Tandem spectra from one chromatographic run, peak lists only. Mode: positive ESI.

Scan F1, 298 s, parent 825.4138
<mz>83.0497 89.0602 111.0443 127.0754 129.0546 133.0859 137.0596 155.0701 156.0734 173.0807 217.1068 261.1329 389.1803 433.2065</mz>
<intensity>0.07 0.10 0.18 0.05 0.05 0.04 0.04 1.00 0.09 0.35 0.28 0.09 0.06 0.08</intensity>

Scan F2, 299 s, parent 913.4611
<mz>83.0497 89.0602 111.0443 127.0754 129.0546 133.0859 137.0596 155.0701 156.0734 173.0807 199.0963 217.1068 261.1329 389.1801 433.2065</mz>
<intensity>0.07 0.15 0.17 0.05 0.05 0.08 0.06 1.00 0.09 0.36 0.05 0.29 0.11 0.07 0.08</intensity>

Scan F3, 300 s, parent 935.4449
<mz>155.0702 719.3417 935.4449</mz>
<intensity>0.01 0.01 1.00</intensity>

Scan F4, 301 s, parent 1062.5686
<mz>83.0496 89.0602 109.0651 111.0443 127.0754 129.0546 133.0859 137.0596 155.0701 156.0734 173.0807 181.0856 199.0963 217.1068 261.1329 389.1803 433.2064</mz>
<intensity>0.07 0.21 0.04 0.17 0.04 0.05 0.11 0.08 1.00 0.08 0.37 0.05 0.08 0.27 0.13 0.06 0.07</intensity>

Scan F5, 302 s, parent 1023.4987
<mz>155.0723 156.0755 1023.4973</mz>
<intensity>0.02 0.01 1.00</intensity>

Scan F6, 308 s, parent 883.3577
<mz>149.0729 155.0724 173.0809 217.1104 405.1707 431.1494 473.2076 475.2149 543.2503 561.2541 621.2716 647.2530 691.3165 709.3163 710.3312 717.2806 735.2913 736.3072 839.3807 883.3571</mz>
<intensity>0.01 0.03 0.01 0.01 0.01 0.01 0.01 0.01 0.01 0.01 0.01 0.01 0.01 0.03 0.01 0.01 0.02 0.01 0.01 1.00</intensity>

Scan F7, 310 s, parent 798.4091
<mz>83.0497 89.0602 111.0443 129.0547 137.0596 155.0701 156.0735 173.0807 217.1068 261.1329 389.1804 433.2065 434.2092 477.2327 649.3057 650.3088 693.3320 694.3361</mz>
<intensity>0.05 0.04 0.13 0.04 0.06 1.00 0.10 0.31 0.30 0.14 0.07 0.19 0.05 0.06 0.11 0.04 0.19 0.08</intensity>

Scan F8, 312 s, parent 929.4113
<mz>83.0496 111.0443 129.0547 155.0701 156.0734 173.0808 199.0963 217.1069 218.1102 219.0762 220.0794 261.1329 281.1126 325.1391 389.1801 433.2064 434.2098 435.1740 649.3057</mz>
<intensity>0.06 0.17 0.04 1.00 0.08 0.31 0.04 0.40 0.04 0.42 0.05 0.09 0.06 0.05 0.07 0.18 0.04 0.05 0.08</intensity>

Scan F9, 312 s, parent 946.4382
<mz>83.0496 107.0705 111.0442 129.0546 155.0701 156.0733 173.0807 217.1068 218.1101 219.0761 220.0794 261.1328 263.1022 281.1127 325.1389 389.1801 433.2062 434.2098 435.1736 649.3054 929.4102 930.4138</mz>
<intensity>0.05 0.04 0.16 0.05 1.00 0.08 0.31 0.41 0.05 0.44 0.05 0.09 0.04 0.07 0.05 0.06 0.21 0.05 0.06 0.10 0.09 0.05</intensity>

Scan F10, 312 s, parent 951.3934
<mz>155.0723 219.0796 759.3566 777.3665 907.4034 908.4082 951.3937</mz>
<intensity>0.01 0.01 0.01 0.01 0.02 0.01 1.00</intensity>

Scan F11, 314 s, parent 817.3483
<mz>83.0497 111.0443 129.0548 149.0710 155.0702 156.0758 173.0809 175.0502 175.0864 193.0972 215.1180 217.1071 218.1105 219.0764 220.0793 231.1164 241.0967 259.1075 261.1330 303.1336 321.1443 323.1137 365.1703 366.1740 367.1393 389.1808 433.2062 435.1751 537.2462 817.3502</mz>
<intensity>0.07 0.19 0.05 0.26 1.00 0.08 0.30 0.07 0.10 0.35 0.05 0.29 0.04 0.50 0.06 0.04 0.05 0.21 0.10 0.08 0.08 0.07 0.16 0.04 0.06 0.12 0.06 0.07 0.05 0.11</intensity>

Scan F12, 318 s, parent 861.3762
<mz>83.0506 89.0611 103.0767 107.0719 111.0456 129.0561 149.0711 155.0702 156.0738 173.0810 175.0533 175.0863 193.0972 213.1056 217.1070 219.0764 231.1165 241.1001 259.1077 260.1154 261.1335 281.1180 303.1336 321.1492 323.1128 365.1708 366.1769 367.1451 389.1881 433.2060 434.2178 581.2827 717.2794 861.3745</mz>
<intensity>0.05 0.07 0.05 0.07 0.25 0.08 0.40 1.00 0.09 0.33 0.05 0.09 0.32 0.08 0.49 0.42 0.05 0.06 0.38 0.05 0.11 0.08 0.09 0.06 0.11 0.32 0.08 0.04 0.06 0.22 0.05 0.07 0.08 0.12</intensity>

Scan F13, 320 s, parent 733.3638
<mz>83.0498 101.0612 101.0725 103.0757 111.0456 121.1014 127.0771 129.0548 149.0962 155.0702 156.0736 173.0808 179.0027 217.1070 239.1277 251.0798 261.1329 271.0264 273.0648 289.0365 291.0755 361.1266 377.0888 389.1801 433.2067 689.3346</mz>
<intensity>0.08 0.04 0.12 0.07 0.24 0.05 0.04 0.08 0.19 1.00 0.10 0.31 0.07 0.31 0.06 0.22 0.06 0.08 0.18 0.25 0.05 0.11 0.07 0.05 0.08 0.06</intensity>

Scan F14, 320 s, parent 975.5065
<mz>83.0506 89.0612 111.0457 123.0807 127.0767 129.0562 149.0712 155.0702 156.0758 173.0808 199.0995 217.1069 261.1371 271.1435 327.2063 336.1324 344.1263 389.1800 433.2069 605.2908 649.3069 650.3088</mz>
<intensity>0.06 0.06 0.16 0.17 0.04 0.06 0.10 1.00 0.09 0.25 0.05 0.30 0.05 0.09 0.08 0.25 0.60 0.06 0.07 0.05 0.31 0.11</intensity>

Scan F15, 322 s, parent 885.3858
<mz>83.0497 111.0443 127.0755 129.0547 155.0702 156.0735 173.0808 217.1069 219.0763 220.0796 261.1331 263.1025 281.1129 325.1390 389.1804 433.2067 435.1745 605.2799 885.3865</mz>
<intensity>0.06 0.16 0.04 0.05 1.00 0.08 0.34 0.35 0.43 0.06 0.09 0.05 0.06 0.07 0.12 0.11 0.07 0.06 0.05</intensity>

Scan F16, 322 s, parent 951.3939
<mz>155.0701 759.3441 777.3557 907.4035 908.4027 951.3937</mz>
<intensity>0.01 0.01 0.01 0.02 0.01 1.00</intensity>

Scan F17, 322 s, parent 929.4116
<mz>83.0497 107.0705 111.0443 155.0701 156.0735 173.0808 217.1069 219.0762 220.0795 261.1330 263.1023 281.1128 325.1390 389.1802 433.2065 434.2097 435.1741 649.3060</mz>
<intensity>0.06 0.04 0.20 1.00 0.08 0.30 0.39 0.45 0.05 0.08 0.05 0.07 0.07 0.06 0.18 0.04 0.05 0.07</intensity>

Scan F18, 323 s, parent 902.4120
<mz>83.0497 111.0443 129.0546 155.0702 156.0735 173.0808 199.0965 217.1069 218.1103 219.0762 220.0795 261.1329 263.1023 281.1130 325.1391 389.1803 433.2065 434.2099 435.1745 605.2797 885.3853 886.3882</mz>
<intensity>0.05 0.16 0.04 1.00 0.08 0.36 0.04 0.44 0.05 0.50 0.06 0.13 0.05 0.08 0.08 0.15 0.17 0.04 0.09 0.10 0.12 0.07</intensity>

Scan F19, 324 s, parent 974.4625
<mz>83.0505 89.0602 107.0706 111.0443 129.0549 151.0362 155.0702 156.0736 173.0809 217.1069 218.1141 219.0763 220.0801 261.1331 281.1130 325.1388 389.1803 433.2064 434.2104 435.1735 477.2323 649.3073 929.4130</mz>
<intensity>0.06 0.06 0.05 0.18 0.05 0.06 1.00 0.09 0.31 0.38 0.05 0.39 0.05 0.13 0.07 0.06 0.07 0.20 0.05 0.06 0.04 0.11 0.07</intensity>

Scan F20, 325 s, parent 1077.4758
<mz>83.0497 89.0602 107.0705 111.0444 129.0547 149.0710 155.0702 156.0737 173.0809 175.0503 175.0869 193.0972 213.1020 215.1180 217.1070 219.0763 231.1126 241.0968 259.1075 260.1108 261.1332 281.1132 303.1336 323.1135 365.1703 389.1806 433.2064 435.1743 581.2701 649.3065 1077.4746</mz>
<intensity>0.07 0.04 0.05 0.22 0.06 0.30 1.00 0.08 0.28 0.07 0.08 0.26 0.09 0.04 0.35 0.34 0.06 0.06 0.32 0.05 0.07 0.04 0.07 0.07 0.20 0.05 0.12 0.04 0.07 0.04 0.05</intensity>

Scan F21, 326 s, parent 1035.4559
<mz>83.0503 111.0458 149.0710 155.0702 156.0736 173.0811 174.0858 175.0891 193.0973 194.1028 217.1069 218.1125 219.0767 220.0827 259.1072 260.1156 261.1354 365.1757 389.1882 390.1885 433.2140 1035.4509</mz>
<intensity>0.06 0.09 0.12 0.62 0.14 0.20 0.03 0.05 0.16 0.02 0.19 0.05 0.20 0.07 0.10 0.07 0.05 0.06 0.06 0.05 0.05 1.00</intensity>

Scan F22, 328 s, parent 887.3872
<mz>155.0702 887.3878</mz>
<intensity>0.01 1.00</intensity>

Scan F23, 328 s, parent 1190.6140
<mz>83.0497 89.0602 111.0443 127.0754 129.0547 133.0860 137.0597 155.0702 156.0735 173.0808 181.0857 199.0963 217.1069 261.1330 389.1801 433.2066</mz>
<intensity>0.06 0.13 0.15 0.04 0.05 0.07 0.06 1.00 0.08 0.34 0.04 0.06 0.29 0.11 0.07 0.08</intensity>

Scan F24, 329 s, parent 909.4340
<mz>83.0497 111.0444 129.0547 155.0702 156.0735 173.0808 217.1069 261.1330 389.1803 433.2065 909.4317</mz>
<intensity>0.06 0.15 0.04 1.00 0.09 0.26 0.26 0.07 0.06 0.08 0.05</intensity>

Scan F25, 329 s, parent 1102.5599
<mz>83.0497 89.0602 111.0443 127.0755 129.0547 133.0860 137.0597 155.0702 156.0735 173.0808 199.0964 217.1069 261.1330 389.1802 433.2066</mz>
<intensity>0.06 0.09 0.15 0.04 0.05 0.05 0.06 1.00 0.08 0.33 0.06 0.28 0.09 0.07 0.08</intensity>

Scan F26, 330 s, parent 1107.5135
<mz>155.0702 156.0757 173.0831 217.1095 277.0172 1107.5187</mz>
<intensity>0.02 0.01 0.01 0.01 0.01 1.00</intensity>

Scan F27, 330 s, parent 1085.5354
<mz>83.0497 89.0602 111.0444 127.0754 129.0547 133.0861 137.0597 155.0703 156.0736 173.0809 199.0965 217.1070 261.1330 389.1803 433.2066</mz>
<intensity>0.08 0.09 0.17 0.05 0.06 0.04 0.05 1.00 0.09 0.33 0.05 0.26 0.08 0.08 0.09</intensity>

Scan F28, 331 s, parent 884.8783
<mz>83.0497 111.0443 127.0755 155.0702 156.0735 157.0751 173.0808 174.0842 217.1069 218.1102 251.0799 273.0642 361.1164 430.1665 430.6683 434.2097 452.1800 452.6817 453.1827 453.6838 867.4116 868.4148</mz>
<intensity>0.07 0.16 0.05 1.00 0.29 0.08 0.17 0.06 0.19 0.08 0.12 0.08 0.05 0.07 0.04 0.04 0.80 0.44 0.15 0.04 0.30 0.10</intensity>

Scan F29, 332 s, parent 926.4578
<mz>83.0497 111.0443 155.0702 156.0735 173.0808 217.1069 261.1330 389.1804 433.2067 865.4055 909.4321 910.4351</mz>
<intensity>0.05 0.15 1.00 0.09 0.26 0.26 0.06 0.06 0.08 0.05 0.16 0.09</intensity>

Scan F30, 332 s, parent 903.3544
<mz>129.0920 155.0703 173.0832 217.1078 251.0807 273.0645 291.0779 361.1170 859.3448 903.3613</mz>
<intensity>0.01 0.05 0.01 0.02 0.03 0.02 0.01 0.02 0.01 1.00</intensity>

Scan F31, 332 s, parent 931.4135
<mz>111.0444 155.0702 156.0758 173.0834 217.1072 218.1133 219.0769 257.0909 345.1463 452.1884 931.4139</mz>
<intensity>0.01 0.06 0.01 0.02 0.02 0.01 0.01 0.01 0.01 0.01 1.00</intensity>

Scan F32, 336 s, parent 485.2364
<mz>83.0506 87.0456 89.0602 99.0444 101.0612 103.0758 111.0443 113.0613 129.0562 129.0932 133.0877 147.1016 155.0703 163.0302 173.0809 208.1052 217.1069 219.0797 251.0805 261.1371 273.0683 316.1558 361.1233 433.2126 452.1805 452.6893 485.2358</mz>
<intensity>0.01 0.01 0.02 0.01 0.01 0.07 0.03 0.01 0.01 0.01 0.01 0.02 0.11 0.01 0.04 0.01 0.04 0.01 0.03 0.01 0.01 0.01 0.01 0.01 0.02 0.01 1.00</intensity>

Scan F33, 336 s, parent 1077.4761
<mz>83.0497 107.0705 111.0443 129.0548 149.0709 155.0702 156.0735 173.0808 175.0504 175.0868 193.0971 213.1020 217.1069 219.0763 220.0795 231.1127 241.0970 259.1075 260.1106 261.1329 281.1135 303.1335 323.1132 347.1596 365.1704 366.1737 389.1805 433.2063 435.1745 581.2698 649.3054 1077.4757</mz>
<intensity>0.06 0.05 0.21 0.05 0.28 1.00 0.08 0.26 0.04 0.07 0.24 0.06 0.34 0.34 0.04 0.07 0.07 0.34 0.05 0.07 0.04 0.08 0.05 0.05 0.24 0.05 0.05 0.12 0.04 0.07 0.05 0.05</intensity>

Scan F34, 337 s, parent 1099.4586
<mz>111.0443 129.0557 155.0703 173.0812 217.1071 219.0763 261.1359 389.1877 433.2052 605.2877 647.2557 777.3659 925.4297 926.4410 933.4091 951.3993 952.4125 1099.4574</mz>
<intensity>0.04 0.01 0.22 0.06 0.08 0.08 0.01 0.02 0.03 0.01 0.01 0.02 0.02 0.02 0.01 0.03 0.01 1.00</intensity>

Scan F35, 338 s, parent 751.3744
<mz>83.0506 89.0603 99.0445 101.0603 103.0759 111.0443 129.0547 129.0911 130.0961 155.0703 156.0739 173.0809 187.0969 217.1070 218.1104 261.1334 345.1967 389.1804 433.2068 649.3099</mz>
<intensity>0.06 0.05 0.15 0.04 0.05 0.22 0.08 0.51 0.05 1.00 0.09 0.40 0.08 0.40 0.05 0.06 0.07 0.08 0.16 0.04</intensity>

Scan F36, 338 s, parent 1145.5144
<mz>83.0497 111.0443 127.0756 129.0547 155.0702 156.0736 173.0809 217.1069 219.0763 261.1330 281.1129 389.1806 433.2068 649.3062</mz>
<intensity>0.06 0.16 0.05 0.05 1.00 0.07 0.28 0.33 0.33 0.08 0.04 0.07 0.14 0.07</intensity>

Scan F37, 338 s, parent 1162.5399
<mz>83.0497 111.0443 127.0756 129.0548 155.0702 156.0736 173.0809 217.1069 218.1103 219.0763 220.0796 261.1329 281.1127 389.1803 433.2066 435.1746 649.3065 1145.5134</mz>
<intensity>0.06 0.17 0.04 0.05 1.00 0.08 0.28 0.35 0.04 0.37 0.04 0.09 0.05 0.07 0.16 0.05 0.08 0.04</intensity>

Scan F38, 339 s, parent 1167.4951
<mz>151.0361 155.0701 173.0825 217.1095 217.1925 220.0815 228.8586 247.0817 261.0746 282.1285 477.1847 602.0124 609.5129 689.3154 851.0354 1123.5157 1124.5188 1127.1594 1167.4933</mz>
<intensity>0.01 0.04 0.01 0.01 0.01 0.01 0.01 0.01 0.01 0.01 0.01 0.01 0.01 0.01 0.01 0.01 0.01 0.01 1.00</intensity>

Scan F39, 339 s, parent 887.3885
<mz>155.0724 887.3877</mz>
<intensity>0.01 1.00</intensity>

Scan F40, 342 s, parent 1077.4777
<mz>83.0506 107.0718 111.0443 129.0563 149.0709 155.0702 156.0736 173.0809 175.0501 175.0868 193.0972 199.0967 213.1055 217.1069 219.0763 231.1130 241.1013 255.1345 259.1075 260.1105 261.1332 285.0917 303.1391 323.1137 365.1702 367.1410 389.1813 433.2068 435.1837 539.2128 581.2706 649.3083 1077.4746</mz>
<intensity>0.05 0.04 0.22 0.06 0.30 1.00 0.08 0.29 0.07 0.07 0.25 0.04 0.08 0.36 0.33 0.08 0.06 0.05 0.38 0.06 0.07 0.05 0.07 0.11 0.22 0.04 0.05 0.15 0.04 0.04 0.07 0.06 0.05</intensity>

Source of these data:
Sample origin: Homo sapiens
Instrument: Q Exactive
Study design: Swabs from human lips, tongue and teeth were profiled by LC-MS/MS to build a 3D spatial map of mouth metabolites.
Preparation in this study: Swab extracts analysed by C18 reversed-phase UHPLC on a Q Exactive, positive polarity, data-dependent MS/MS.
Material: mouth swab
Method: C18 RP-UHPLC, Q Exactive, positive mode
Study: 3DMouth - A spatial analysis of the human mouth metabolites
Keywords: Human, Swab, Mouth, Teeth
Accession: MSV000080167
